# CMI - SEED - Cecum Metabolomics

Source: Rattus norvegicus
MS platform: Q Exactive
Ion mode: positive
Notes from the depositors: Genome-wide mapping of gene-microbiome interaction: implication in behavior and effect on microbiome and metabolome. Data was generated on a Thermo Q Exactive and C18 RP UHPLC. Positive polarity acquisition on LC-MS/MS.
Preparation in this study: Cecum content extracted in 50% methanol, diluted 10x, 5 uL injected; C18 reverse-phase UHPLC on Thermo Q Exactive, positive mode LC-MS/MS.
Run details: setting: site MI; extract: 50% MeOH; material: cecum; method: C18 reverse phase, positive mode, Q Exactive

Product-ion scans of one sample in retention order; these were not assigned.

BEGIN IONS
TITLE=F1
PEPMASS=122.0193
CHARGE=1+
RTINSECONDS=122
122.0191 100
62.9294 54
97.0075 29
84.9598 15
103.9557 7
107.0729 4
99.0031 4
78.9971 4
79.0181 3
100.0242 3
95.0490 2
80.9453 2
116.9666 2
80.9313 2
END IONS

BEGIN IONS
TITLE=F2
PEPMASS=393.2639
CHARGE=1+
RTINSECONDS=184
393.2645 100
145.1012 12
339.2320 11
107.0854 11
133.1010 10
177.1275 10
157.1012 10
285.2201 9
267.2108 7
321.2197 7
371.2406 6
86.0967 6
131.0852 5
93.0695 5
117.8378 5
END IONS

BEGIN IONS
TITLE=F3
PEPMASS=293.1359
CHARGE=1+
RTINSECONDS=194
293.1365 100
168.1024 48
108.0815 12
230.1548 11
265.0880 9
END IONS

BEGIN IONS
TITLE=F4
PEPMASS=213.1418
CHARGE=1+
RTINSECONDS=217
213.1418 100
145.0428 43
129.0477 26
195.1310 23
197.1102 11
179.0997 8
149.9401 7
131.0272 7
147.0221 4
131.9298 3
113.0164 3
95.0159 1
88.0755 1
70.0653 1
END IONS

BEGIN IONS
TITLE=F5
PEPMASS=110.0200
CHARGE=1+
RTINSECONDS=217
87.0041 100
67.0546 16
77.9989 9
96.0095 9
81.0702 4
72.9373 3
END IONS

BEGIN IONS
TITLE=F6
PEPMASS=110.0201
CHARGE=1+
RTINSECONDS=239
87.0041 100
67.0548 10
77.9990 8
96.0093 6
69.0450 5
END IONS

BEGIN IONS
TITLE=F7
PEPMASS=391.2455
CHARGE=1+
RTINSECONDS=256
391.2469 100
381.7539 3
193.8675 3
223.0640 3
END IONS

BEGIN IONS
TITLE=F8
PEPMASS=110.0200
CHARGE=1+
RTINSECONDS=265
87.0041 100
67.0546 13
77.9989 12
96.0093 10
81.0701 5
72.9374 4
90.9477 4
55.0547 4
69.0450 4
END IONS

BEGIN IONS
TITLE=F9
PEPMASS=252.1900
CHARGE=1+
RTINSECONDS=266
252.1933 100
210.1815 7
157.9225 6
147.1888 6
74.0656 5
END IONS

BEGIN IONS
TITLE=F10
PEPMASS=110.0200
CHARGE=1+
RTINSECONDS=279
87.0041 100
77.9989 13
96.0094 8
67.0547 7
90.9478 3
END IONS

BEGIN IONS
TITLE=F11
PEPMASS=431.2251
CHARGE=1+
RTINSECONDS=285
431.2248 100
159.1164 5
133.1020 4
161.1316 4
158.9028 4
147.1176 4
135.1164 4
END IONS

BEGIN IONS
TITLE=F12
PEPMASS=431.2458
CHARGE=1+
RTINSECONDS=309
431.2457 100
413.2349 40
161.1322 26
91.9094 25
185.9379 24
119.0853 22
191.1113 22
296.8988 20
END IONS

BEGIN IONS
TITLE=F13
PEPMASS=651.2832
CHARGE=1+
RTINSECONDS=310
365.1154 100
180.1019 41
347.1044 30
359.1055 10
333.1254 9
520.3472 8
305.0942 8
591.0887 8
125.9555 7
323.2267 7
185.0074 7
99.0363 6
END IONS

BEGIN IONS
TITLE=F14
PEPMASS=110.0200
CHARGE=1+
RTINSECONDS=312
87.0041 100
77.9989 9
67.0546 8
96.0093 8
72.9374 3
END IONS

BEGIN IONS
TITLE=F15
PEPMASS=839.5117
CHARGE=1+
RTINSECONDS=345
411.1978 100
429.2086 81
412.2018 15
409.1823 13
430.2119 11
427.1917 10
447.2192 5
END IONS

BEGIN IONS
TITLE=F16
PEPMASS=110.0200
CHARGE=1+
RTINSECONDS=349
87.0041 100
77.9990 11
96.0094 9
67.0545 6
72.9374 3
END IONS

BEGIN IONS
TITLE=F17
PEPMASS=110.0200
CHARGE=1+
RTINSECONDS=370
87.0041 100
77.9990 12
96.0093 11
67.0547 4
72.9372 4
END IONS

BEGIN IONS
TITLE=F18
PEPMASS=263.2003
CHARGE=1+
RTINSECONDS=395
263.2022 100
149.1326 91
135.1167 77
107.0855 67
121.1013 65
81.0700 54
93.0697 50
95.0855 49
133.1016 32
109.1018 29
147.1176 28
207.1389 15
69.0703 15
245.1908 14
203.1804 14
67.0546 12
105.0704 10
83.0855 10
193.1228 9
181.1225 9
123.1166 9
149.0965 8
258.8562 8
55.0549 8
161.1336 8
119.0865 8
217.1939 7
135.0807 7
END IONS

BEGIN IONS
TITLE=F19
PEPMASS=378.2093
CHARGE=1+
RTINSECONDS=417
337.1821 100
355.1923 48
335.1670 44
338.1844 11
333.1505 5
353.1758 4
346.7034 4
72.9374 3
376.1936 3
END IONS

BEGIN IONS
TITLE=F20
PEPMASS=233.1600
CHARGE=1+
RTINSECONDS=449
174.1277 100
148.1121 66
201.8224 22
END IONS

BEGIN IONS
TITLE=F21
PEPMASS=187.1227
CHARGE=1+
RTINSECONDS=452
187.1228 100
88.0215 12
122.9641 11
163.9881 8
123.9644 3
END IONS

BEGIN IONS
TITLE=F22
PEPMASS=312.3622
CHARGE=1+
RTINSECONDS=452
312.3619 100
248.8999 22
266.9104 10
174.8998 8
84.9600 7
153.0712 6
309.7811 6
60.0815 5
END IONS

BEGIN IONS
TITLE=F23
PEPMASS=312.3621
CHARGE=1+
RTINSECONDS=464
312.3620 100
248.8999 7
192.9114 6
57.0704 6
144.0222 6
232.8955 5
END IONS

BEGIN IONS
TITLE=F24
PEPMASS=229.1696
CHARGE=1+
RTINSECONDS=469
229.1703 100
90.0846 5
END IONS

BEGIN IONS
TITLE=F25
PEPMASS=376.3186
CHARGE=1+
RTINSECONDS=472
335.1665 100
376.3192 49
333.1523 19
336.1720 18
331.1387 4
336.1355 4
237.0577 3
302.2479 3
163.9171 3
END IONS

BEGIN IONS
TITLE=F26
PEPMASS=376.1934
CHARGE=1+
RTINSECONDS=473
335.1666 100
333.1501 20
336.1699 11
331.1352 5
END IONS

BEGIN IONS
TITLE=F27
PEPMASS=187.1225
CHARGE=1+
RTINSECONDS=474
187.1229 100
88.0215 12
122.9645 11
123.9643 9
163.9880 7
84.9964 2
102.8906 2
165.9135 2
89.9687 2
93.9481 2
69.9468 1
83.0854 1
53.0337 1
END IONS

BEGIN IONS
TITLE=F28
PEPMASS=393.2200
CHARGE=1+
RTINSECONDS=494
329.1769 100
347.1879 41
309.1508 26
327.1609 20
307.1335 20
311.1654 19
330.1780 6
365.2043 4
147.8247 3
END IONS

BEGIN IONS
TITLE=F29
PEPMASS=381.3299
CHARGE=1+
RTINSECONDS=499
381.3297 100
145.0428 19
129.0478 6
265.1902 3
153.9468 3
131.0278 3
365.2979 3
245.0494 3
89.1181 3
122.0564 3
64.9482 2
END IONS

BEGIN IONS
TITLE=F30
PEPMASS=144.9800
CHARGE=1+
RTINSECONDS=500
121.9661 100
62.9294 20
103.9556 14
144.9821 4
END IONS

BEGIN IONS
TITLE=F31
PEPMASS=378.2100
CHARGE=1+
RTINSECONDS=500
337.1825 100
355.1940 45
335.1668 31
END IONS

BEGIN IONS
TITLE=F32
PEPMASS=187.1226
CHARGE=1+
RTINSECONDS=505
187.1228 100
123.9644 15
122.9643 14
88.0215 11
133.9798 2
61.9369 1
END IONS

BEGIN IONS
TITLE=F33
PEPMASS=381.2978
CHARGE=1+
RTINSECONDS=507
145.0426 100
129.0478 97
111.0669 23
174.8024 22
185.8018 22
END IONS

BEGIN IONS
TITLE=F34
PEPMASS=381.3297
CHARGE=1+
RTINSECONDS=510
381.3297 100
145.0430 21
129.0483 17
181.1189 5
172.8930 4
159.9898 4
END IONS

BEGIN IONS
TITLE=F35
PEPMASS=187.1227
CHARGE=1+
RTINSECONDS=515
187.1229 100
123.9639 16
122.9645 12
88.0216 11
105.9537 3
121.9659 3
163.9873 2
145.9809 2
160.0883 2
81.0115 2
64.9277 2
89.9768 2
END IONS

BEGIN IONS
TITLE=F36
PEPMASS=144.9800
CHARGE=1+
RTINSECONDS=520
121.9661 100
62.9294 21
103.9555 14
144.9821 5
END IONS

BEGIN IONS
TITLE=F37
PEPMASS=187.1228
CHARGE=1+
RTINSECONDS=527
187.1229 100
123.9642 35
88.0217 23
122.9642 16
145.9805 4
83.0858 3
168.0590 3
END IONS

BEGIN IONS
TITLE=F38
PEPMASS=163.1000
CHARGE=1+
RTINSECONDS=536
163.0976 100
113.9636 67
72.9374 22
131.9741 21
122.0712 10
90.9476 7
123.0914 3
123.0790 3
136.0863 3
122.0960 3
END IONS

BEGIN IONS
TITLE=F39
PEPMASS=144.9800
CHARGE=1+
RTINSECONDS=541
121.9661 100
62.9294 20
103.9555 13
144.9821 4
END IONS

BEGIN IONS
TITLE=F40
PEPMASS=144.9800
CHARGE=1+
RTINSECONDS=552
121.9660 100
62.9294 19
103.9555 14
144.9821 5
END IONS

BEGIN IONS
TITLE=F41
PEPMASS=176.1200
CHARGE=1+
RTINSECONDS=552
176.1181 100
153.9370 25
134.0963 12
134.0713 10
136.0210 8
148.0870 8
END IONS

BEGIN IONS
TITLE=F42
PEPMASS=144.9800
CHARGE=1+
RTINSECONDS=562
121.9661 100
62.9294 20
103.9555 13
144.9821 5
END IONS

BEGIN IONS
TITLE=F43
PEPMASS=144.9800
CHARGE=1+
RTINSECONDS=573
121.9661 100
62.9295 22
103.9556 13
144.9821 4
END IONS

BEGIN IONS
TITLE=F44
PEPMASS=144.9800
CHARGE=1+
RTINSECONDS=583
121.9661 100
62.9295 20
103.9556 14
144.9821 5
120.9647 4
END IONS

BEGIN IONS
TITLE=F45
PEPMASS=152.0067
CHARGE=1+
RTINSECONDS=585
88.0043 100
97.0095 60
115.9637 15
100.0140 13
98.0071 12
135.0552 11
133.9748 7
112.0183 6
END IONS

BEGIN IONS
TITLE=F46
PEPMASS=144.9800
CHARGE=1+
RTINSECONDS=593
121.9661 100
62.9294 20
103.9556 12
144.9821 4
END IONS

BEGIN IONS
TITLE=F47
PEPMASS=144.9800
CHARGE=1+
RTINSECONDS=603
121.9661 100
62.9295 19
103.9556 11
144.9821 4
END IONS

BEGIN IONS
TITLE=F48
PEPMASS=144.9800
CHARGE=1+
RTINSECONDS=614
121.9662 100
62.9295 19
103.9556 12
144.9822 5
END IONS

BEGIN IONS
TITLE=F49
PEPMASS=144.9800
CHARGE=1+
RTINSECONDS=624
121.9661 100
62.9295 18
103.9555 14
144.9821 3
END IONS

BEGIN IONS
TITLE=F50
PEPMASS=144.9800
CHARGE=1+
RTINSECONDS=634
121.9661 100
62.9294 21
103.9555 13
144.9824 5
END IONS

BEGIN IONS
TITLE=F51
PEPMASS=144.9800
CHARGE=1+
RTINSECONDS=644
121.9661 100
62.9295 18
103.9555 15
144.9826 3
END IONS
